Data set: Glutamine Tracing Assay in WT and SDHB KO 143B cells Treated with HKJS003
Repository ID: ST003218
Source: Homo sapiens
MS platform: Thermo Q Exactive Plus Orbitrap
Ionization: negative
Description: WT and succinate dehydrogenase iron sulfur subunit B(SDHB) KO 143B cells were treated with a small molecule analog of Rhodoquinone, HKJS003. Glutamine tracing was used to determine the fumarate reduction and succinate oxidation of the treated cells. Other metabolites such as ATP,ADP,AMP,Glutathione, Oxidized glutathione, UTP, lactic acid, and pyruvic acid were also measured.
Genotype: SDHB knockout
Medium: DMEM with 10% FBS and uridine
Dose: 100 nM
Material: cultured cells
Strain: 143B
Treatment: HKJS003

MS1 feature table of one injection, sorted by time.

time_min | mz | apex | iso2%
7.52 | 158.039 | 1.5e5 | -
7.52 | 267.035 | 1.5e5 | -
7.52 | 370.869 | 1.2e5 | -
7.52 | 132.945 | 1.2e5 | -
7.52 | 259.921 | 1.1e5 | -
7.52 | 211.073 | 1.1e5 | -
7.52 | 366.886 | 1.0e5 | -
7.52 | 362.027 | 8.8e4 | -
7.52 | 208.845 | 8.0e4 | -
7.52 | 287.043 | 7.6e4 | -
7.52 | 371.009 | 7.3e4 | -
7.52 | 199.062 | 6.9e4 | -
7.52 | 369.128 | 6.7e4 | -
7.52 | 202.803 | 6.6e4 | -
7.52 | 286.772 | 5.1e4 | -
7.55 | 155.910 | 2.5e5 | -
7.55 | 364.889 | 2.0e5 | -
7.55 | 312.091 | 1.1e5 | -
7.55 | 243.100 | 1.1e5 | -
7.55 | 144.865 | 1.1e5 | -
7.55 | 241.084 | 9.0e4 | -
7.55 | 142.040 | 8.8e4 | -
7.55 | 253.942 | 7.1e4 | -
7.55 | 146.058 | 6.4e4 | -
7.57 | 336.899 | 3.0e5 | -
7.57 | 257.925 | 1.8e5 | -
7.57 | 254.939 | 1.5e5 | -
7.57 | 251.945 | 1.1e5 | -
7.57 | 110.898 | 1.0e5 | -
7.57 | 236.928 | 9.2e4 | -
7.57 | 277.932 | 9.0e4 | -
7.57 | 371.137 | 8.8e4 | -
7.57 | 419.117 | 8.5e4 | -
7.57 | 328.925 | 8.2e4 | -
7.57 | 441.001 | 7.2e4 | -
7.57 | 396.865 | 6.6e4 | -
7.57 | 209.067 | 6.4e4 | -
7.57 | 89.020 | 6.0e4 | -
7.57 | 389.019 | 6.0e4 | -
7.57 | 311.042 | 5.7e4 | -
7.57 | 268.914 | 5.6e4 | -
7.57 | 288.121 | 5.0e4 | -
7.60 | 252.942 | 3.5e5 | -
7.60 | 129.892 | 3.3e5 | -
7.60 | 197.957 | 2.8e5 | -
7.60 | 346.891 | 2.7e5 | 35
7.60 | 134.883 | 1.8e5 | -
7.60 | 206.072 | 1.3e5 | -
7.60 | 234.922 | 1.2e5 | -
7.60 | 200.951 | 1.0e5 | -
7.60 | 260.918 | 6.8e4 | -
7.60 | 302.928 | 5.7e4 | -
7.62 | 161.056 | 1.6e5 | -
7.62 | 234.931 | 1.5e5 | -
7.62 | 199.953 | 1.3e5 | -
7.62 | 133.886 | 1.1e5 | -
7.62 | 247.041 | 9.5e4 | -
7.62 | 242.961 | 5.1e4 | -
7.65 | 233.924 | 1.8e5 | -
7.65 | 208.085 | 7.6e4 | -
7.67 | 310.902 | 2.2e5 | -
7.67 | 239.105 | 1.3e5 | -
7.67 | 163.039 | 1.0e5 | -
7.67 | 348.087 | 9.8e4 | -
7.67 | 146.866 | 9.6e4 | -
7.67 | 87.971 | 7.1e4 | -
7.67 | 162.030 | 5.6e4 | -
7.67 | 233.934 | 5.5e4 | -
7.67 | 137.023 | 5.3e4 | -
7.69 | 286.880 | 2.1e5 | -
7.69 | 218.103 | 1.5e5 | -
7.69 | 142.972 | 1.4e5 | -
7.69 | 196.065 | 1.4e5 | -
7.69 | 70.945 | 1.3e5 | -
7.69 | 72.942 | 1.2e5 | -
7.69 | 140.975 | 1.1e5 | -
7.69 | 193.978 | 5.8e4 | -
7.72 | 292.892 | 1.5e5 | -
7.72 | 288.877 | 1.4e5 | -
7.72 | 112.998 | 1.4e5 | -
7.72 | 144.869 | 1.1e5 | -
7.72 | 195.976 | 1.0e5 | -
7.72 | 245.125 | 8.1e4 | -
7.72 | 346.879 | 5.7e4 | -
7.72 | 144.991 | 5.6e4 | -
7.72 | 194.058 | 5.1e4 | -
7.72 | 326.065 | 2.1e5 | 34
7.72 | 344.110 | 5.4e4 | -
7.74 | 207.089 | 1.6e5 | -
7.74 | 108.901 | 1.4e5 | -
7.74 | 209.094 | 1.3e5 | -
7.74 | 251.090 | 8.2e4 | -
7.74 | 321.049 | 7.5e4 | -
7.74 | 358.126 | 6.9e4 | -
7.74 | 250.131 | 6.3e4 | -
7.74 | 291.085 | 5.1e4 | -
7.74 | 225.054 | 5.1e4 | -
7.75 | 318.010 | 4.0e5 | -
7.75 | 282.034 | 3.7e5 | -
7.75 | 250.093 | 2.6e5 | -
